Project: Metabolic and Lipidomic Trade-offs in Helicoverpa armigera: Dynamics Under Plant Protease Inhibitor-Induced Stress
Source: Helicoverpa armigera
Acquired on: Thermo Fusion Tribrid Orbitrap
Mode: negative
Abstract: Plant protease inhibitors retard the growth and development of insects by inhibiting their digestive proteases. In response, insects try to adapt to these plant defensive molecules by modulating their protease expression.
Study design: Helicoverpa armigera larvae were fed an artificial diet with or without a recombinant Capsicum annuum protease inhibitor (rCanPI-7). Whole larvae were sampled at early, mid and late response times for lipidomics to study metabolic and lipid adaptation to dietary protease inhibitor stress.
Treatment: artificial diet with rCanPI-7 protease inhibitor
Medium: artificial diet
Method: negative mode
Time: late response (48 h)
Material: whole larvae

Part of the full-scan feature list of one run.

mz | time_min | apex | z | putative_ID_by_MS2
595.4952 | 9.68 | 1.5e5 | 1 | C36H67O6-
823.5078 | 9.68 | 1.4e5 | 1 |
583.3680 | 9.71 | 1.5e6 | 1 | C32H55O7S-
760.4933 | 9.71 | 1.4e5 | 1 | PE 38:7, C43H72NO8P [M-H]-
798.5301 | 9.74 | 3.5e5 | 1 |
701.5007 | 9.74 | 1.4e5 | 1 |
848.5456 | 9.77 | 2.0e5 | 1 | PC 38:7, C46H78NO8P [M+HCOO]-
736.4940 | 9.80 | 7.3e6 | 1 |
804.4808 | 9.80 | 9.9e5 | 1 |
631.4829 | 9.80 | 8.3e5 | 1 | C34H68N2O6P-
872.4681 | 9.80 | 4.3e5 | 1 |
940.4557 | 9.80 | 2.8e5 | 1 |
1008.4431 | 9.80 | 1.3e5 | 1 |
573.4532 | 9.83 | 3.7e5 | 1 | C36H61O5-
824.5465 | 9.92 | 7.1e6 | 1 | PC 36:5, C44H78NO8P [M+HCOO]-
833.5187 | 9.92 | 6.7e5 | 1 | PI 34:2, C43H79O13P [M-H]-
814.5177 | 9.95 | 1.1e5 | 1 |
719.5357 | 9.98 | 2.3e6 | 1 |
892.5329 | 9.98 | 8.9e5 | 1 | C46H80NNaO12P-
787.5225 | 9.98 | 2.9e5 | 1 | C39H77N2NaO10P-
960.5204 | 10.01 | 3.1e5 | 1 |
709.4826 | 10.01 | 2.0e5 | - | C40H70O8P-
1028.5080 | 10.01 | 1.6e5 | 1 |
855.5102 | 10.01 | 1.3e5 | 1 |
673.4935 | 10.04 | 3.5e5 | 1 |
1189.7573 | 10.04 | 1.3e5 | 1 |
551.4689 | 10.10 | 8.4e5 | 1 | C34H63O5-
883.5350 | 10.10 | 2.8e5 | 1 | PI 38:5, C47H81O13P [M-H]-
745.5034 | 10.13 | 1.3e6 | 1 |
686.4776 | 10.13 | 2.7e5 | 1 |
1191.7722 | 10.13 | 2.4e5 | 1 |
731.5358 | 10.13 | 2.3e5 | 1 | SM 33:2;O2, C38H75N2O6P [M+HCOO]-
813.4915 | 10.13 | 1.6e5 | 1 | C41H75NaO12P-
663.5331 | 10.13 | 1.5e5 | 1 | C39H71N2O6-
577.4847 | 10.16 | 3.5e6 | 1 | C36H65O5-
859.5351 | 10.16 | 1.2e6 | 1 | PI 36:3, C45H81O13P [M-H]-
761.5460 | 10.16 | 1.2e6 | 1 | C39H77N2O7P [M+HCOO]-
689.5487 | 10.16 | 2.3e5 | 1 |
829.5332 | 10.16 | 1.8e5 | 1 | C41H79N2NaO11P-
821.5435 | 10.16 | 1.7e5 | 1 |
645.4723 | 10.19 | 2.8e5 | 1 | C37H66NaO7-
812.5461 | 10.19 | 1.7e5 | 1 |
927.5219 | 10.19 | 1.3e5 | 1 | C46H81NaO15P-
758.5433 | 10.22 | 3.8e5 | 1 | C41H76NO11-
771.5193 | 10.22 | 2.4e5 | 1 |
786.5307 | 10.22 | 1.6e5 | 1 | PC 33:3, C41H76NO8P [M+HCOO]-
369.3377 | 10.22 | 1.1e5 | 1 | C23H45O3-
784.5144 | 10.25 | 2.4e5 | 1 | PS 36:3, C42H76NO10P [M-H]-
774.5301 | 10.28 | 1.0e6 | 1 |
565.3907 | 10.28 | 2.2e5 | 1 |
842.5177 | 10.28 | 1.5e5 | 1 |
847.5351 | 10.28 | 1.4e5 | 1 | PI 35:2, C44H81O13P [M-H]-
738.5042 | 10.31 | 2.0e6 | - | C41H74NO8P [M-H]-
645.4985 | 10.31 | 3.1e5 | 1 |
657.4992 | 10.34 | 1.2e6 | 1 |
874.4843 | 10.34 | 3.6e5 | 1 |
552.4642 | 10.34 | 2.1e5 | 1 | C33H62NO5-
762.5095 | 10.34 | 1.8e5 | 1 | PE 38:6, C43H74NO8P [M-H]-
868.5342 | 10.34 | 1.6e5 | 1 |
942.4720 | 10.34 | 1.5e5 | 1 |
848.4684 | 10.34 | 1.3e5 | 1 |
712.4947 | 10.40 | 8.2e6 | 1 | PE 34:3, C39H72NO8P [M-H]-
806.4969 | 10.40 | 1.9e6 | 1 |
780.4811 | 10.40 | 5.6e5 | 1 | C40H72NNaO10P-
738.4781 | 10.40 | 2.8e5 | 1 |
738.5118 | 10.43 | 2.8e7 | 1 | C41H74NO8P [M-H]-
675.5103 | 10.43 | 1.6e5 | 1 |
549.4540 | 10.43 | 1.6e5 | 1 | C34H61O5-
826.5117 | 10.49 | 2.4e5 | 1 |
738.4718 | 10.49 | 1.6e5 | - |
835.5333 | 10.49 | 1.6e5 | 1 | PI 34:1, C43H81O13P [M-H]-
611.4006 | 10.49 | 1.4e5 | 1 |
826.5668 | 10.55 | 4.5e7 | 1 |
800.5475 | 10.55 | 2.4e6 | 1 | PC 34:3, C42H78NO8P [M+HCOO]-
733.5544 | 10.55 | 4.3e5 | 1 |
816.5366 | 10.55 | 3.1e5 | 1 |
763.5630 | 10.55 | 2.9e5 | 1 |
700.4950 | 10.55 | 2.0e5 | 1 | PE 33:2, C38H72NO8P [M-H]-
745.5514 | 10.58 | 3.2e6 | 1 | SM 34:2;O2, C39H77N2O6P [M+HCOO]-
828.5408 | 10.61 | 1.3e5 | - |
894.5501 | 10.66 | 2.1e6 | 1 |
861.5517 | 10.66 | 1.9e6 | 1 | PI 36:2, C45H83O13P [M-H]-
775.5633 | 10.66 | 2.6e5 | 1 |
383.3540 | 10.66 | 2.1e5 | 1 | C24H47O3-
553.4856 | 10.66 | 1.2e5 | 1 | C34H65O5-
747.5197 | 10.69 | 3.5e5 | 1 | PG 34:1, C40H77O10P [M-H]-
813.5426 | 10.69 | 1.5e5 | 1 | C41H79N2NaO10P-
788.5472 | 10.72 | 5.7e5 | 1 | PC 33:2, C41H78NO8P [M+HCOO]-
823.5661 | 10.75 | 1.5e5 | 1 |
659.5157 | 10.78 | 3.9e6 | 1 |
688.4944 | 10.78 | 3.3e5 | 1 |
726.5101 | 10.78 | 3.1e5 | - | PE 35:3, C40H74NO8P [M-H]-
1175.7790 | 10.78 | 1.7e5 | 1 |
596.4913 | 10.81 | 1.9e6 | 1 |
554.4804 | 10.81 | 1.0e6 | 1 | C33H64NO5-
962.5378 | 10.81 | 3.1e5 | 1 |
727.5020 | 10.81 | 2.1e5 | 1 |
566.4803 | 10.81 | 1.7e5 | 1 | C34H64NO5-
744.5654 | 10.81 | 1.5e5 | - | C41H78NO10-
671.5153 | 10.81 | 1.5e5 | 1 |
550.4857 | 10.81 | 1.2e5 | 1 |
722.5139 | 10.84 | 5.7e5 | 1 |
814.5633 | 10.84 | 4.5e5 | 1 | PC 35:3, C43H80NO8P [M+HCOO]-
773.5359 | 10.84 | 2.0e5 | - | PG 36:2, C42H79O10P [M-H]-
586.4623 | 10.84 | 1.7e5 | 1 |
579.5013 | 10.87 | 4.5e5 | 1 | C36H67O5-
701.5266 | 10.87 | 3.7e5 | 1 |
714.5120 | 10.90 | 3.5e7 | 1 | C39H73NO8P-
740.5220 | 10.90 | 2.8e6 | - |
782.4972 | 10.90 | 2.4e6 | 1 | C40H74NNaO10P-
850.4847 | 10.90 | 3.0e5 | 1 |
786.5757 | 10.93 | 5.0e5 | - |
786.5313 | 10.93 | 3.2e5 | 1 | PS 36:2, C42H78NO10P [M-H]-
585.3305 | 10.96 | 2.3e6 | 1 |
631.3361 | 10.96 | 9.5e5 | 1 |
740.5667 | 10.96 | 1.8e5 | - |
740.5284 | 10.99 | 3.4e7 | 1 | PE 36:3, C41H76NO8P [M-H]-
747.5656 | 11.02 | 7.8e6 | 1 |
808.5122 | 11.02 | 1.8e6 | 1 | C42H76NNaO10P-
815.5542 | 11.02 | 4.6e5 | 1 |
787.5794 | 11.02 | 2.5e5 | 1 |
777.5785 | 11.02 | 1.8e5 | 1 |
876.5008 | 11.02 | 1.7e5 | 1 |
661.5329 | 11.02 | 1.1e5 | 1 |
776.5470 | 11.05 | 8.0e5 | 1 |
764.5259 | 11.05 | 1.6e5 | 1 | PE 38:5, C43H76NO8P [M-H]-
789.5794 | 11.08 | 2.2e6 | 1 |
759.5677 | 11.08 | 3.5e5 | 1 |
802.5314 | 11.08 | 2.5e5 | 1 |
802.5216 | 11.08 | 2.0e5 | 1 |
857.5654 | 11.08 | 1.2e5 | 1 |
802.5653 | 11.11 | 2.5e7 | 1 |
870.5497 | 11.11 | 1.2e6 | 1 |
792.5357 | 11.11 | 1.7e5 | 1 |
557.4593 | 11.11 | 1.1e5 | 1 | C36H61O4-
673.5312 | 11.14 | 2.2e5 | 1 |
766.5414 | 11.14 | 2.1e5 | 1 |
802.6095 | 11.14 | 1.4e5 | - |
580.4965 | 11.17 | 1.3e6 | 1 |
863.5674 | 11.17 | 3.4e5 | 1 | PI 36:1, C45H85O13P [M-H]-
598.5073 | 11.17 | 3.1e5 | 1 | C35H68NO6-
568.4965 | 11.17 | 2.5e5 | 1 | C34H66NO5-
610.5072 | 11.17 | 2.0e5 | 1 | C36H68NO6-
685.5312 | 11.20 | 6.6e5 | 1 | C38H75N2O6P [M-H]-
828.5467 | 11.20 | 4.2e5 | 1 |
828.5359 | 11.20 | 2.8e5 | 1 |
829.5321 | 11.20 | 1.2e5 | 1 |
828.5807 | 11.23 | 3.1e7 | 1 |
703.5417 | 11.23 | 1.6e5 | 1 |
749.5818 | 11.26 | 1.9e5 | 1 |
825.5805 | 11.26 | 1.4e5 | - |
728.5255 | 11.29 | 1.3e6 | 1 | PE 35:2, C40H76NO8P [M-H]-
818.5515 | 11.29 | 2.6e5 | 1 |
896.5655 | 11.35 | 1.9e6 | 1 |
698.5152 | 11.35 | 3.0e5 | 1 | C39H74NO7P [M-H]-
964.5535 | 11.35 | 2.1e5 | 1 |
938.5372 | 11.35 | 1.3e5 | 1 |
854.5932 | 11.38 | 4.1e5 | 1 | PC 38:4, C46H84NO8P [M+HCOO]-
754.5404 | 11.38 | 1.6e5 | 1 | PE 37:3, C42H78NO8P [M-H]-
748.5300 | 11.41 | 3.8e5 | 1 |
716.5273 | 11.44 | 9.2e6 | 1 |
790.5631 | 11.44 | 2.4e5 | 1 |
600.5231 | 11.44 | 1.3e5 | 1 | C35H70NO6-
791.5947 | 11.47 | 1.1e6 | 1 |
761.5837 | 11.47 | 8.0e5 | 1 |
784.5137 | 11.47 | 7.5e5 | 1 | C40H76NNaO10P-
724.5314 | 11.50 | 5.1e6 | 1 | C41H76NO7P [M-H]-
582.5128 | 11.50 | 4.7e6 | 1 | C35H68NO5-
792.5186 | 11.50 | 3.6e5 | 1 |
572.4839 | 11.50 | 2.7e5 | 1 |
1183.7235 | 11.50 | 2.0e5 | 1 |
783.5597 | 11.50 | 2.0e5 | 1 |
614.4943 | 11.50 | 1.5e5 | 1 |
612.5232 | 11.50 | 1.5e5 | 1 | C36H70NO6-
687.5475 | 11.53 | 2.8e6 | 1 |
624.5233 | 11.53 | 1.9e6 | 1 | C37H70NO6-
750.5447 | 11.53 | 8.1e5 | 1 | C43H77NO7P-
772.5996 | 11.53 | 2.8e5 | - |
594.5124 | 11.53 | 2.1e5 | 1 |
755.5319 | 11.53 | 1.3e5 | 1 |
773.5844 | 11.56 | 6.2e6 | 1 | SM 36:2;O2, C41H81N2O6P [M+HCOO]-
803.5921 | 11.56 | 5.0e5 | 1 |
841.5705 | 11.56 | 4.6e5 | 1 | C43H83N2NaO10P-
776.5914 | 11.56 | 1.3e5 | 1 |
742.5443 | 11.59 | 2.6e7 | 1 |
768.5577 | 11.62 | 1.1e6 | 1 | PE 38:3, C43H80NO8P [M-H]-
742.5277 | 11.62 | 7.6e5 | - |
742.5158 | 11.62 | 3.7e5 | 1 |
742.5063 | 11.62 | 2.1e5 | 1 |
810.5286 | 11.68 | 1.9e6 | 1 |
814.6071 | 11.68 | 3.9e5 | 1 |
712.5314 | 11.68 | 2.0e5 | 1 | C40H76NO7P [M-H]-
559.4748 | 11.68 | 1.6e5 | 1 | C36H63O4-
816.5779 | 11.71 | 1.4e6 | 1 | PC 35:2, C43H82NO8P [M+HCOO]-
878.5165 | 11.71 | 2.9e5 | 1 |
794.5344 | 11.71 | 2.2e5 | 1 | C42H78NNaO9P-
729.5580 | 11.71 | 1.4e5 | - |
884.5657 | 11.71 | 1.2e5 | 1 | C45H84NNaO12P-
584.5278 | 11.73 | 4.8e5 | 1 |
793.6105 | 11.73 | 1.9e5 | 1 |
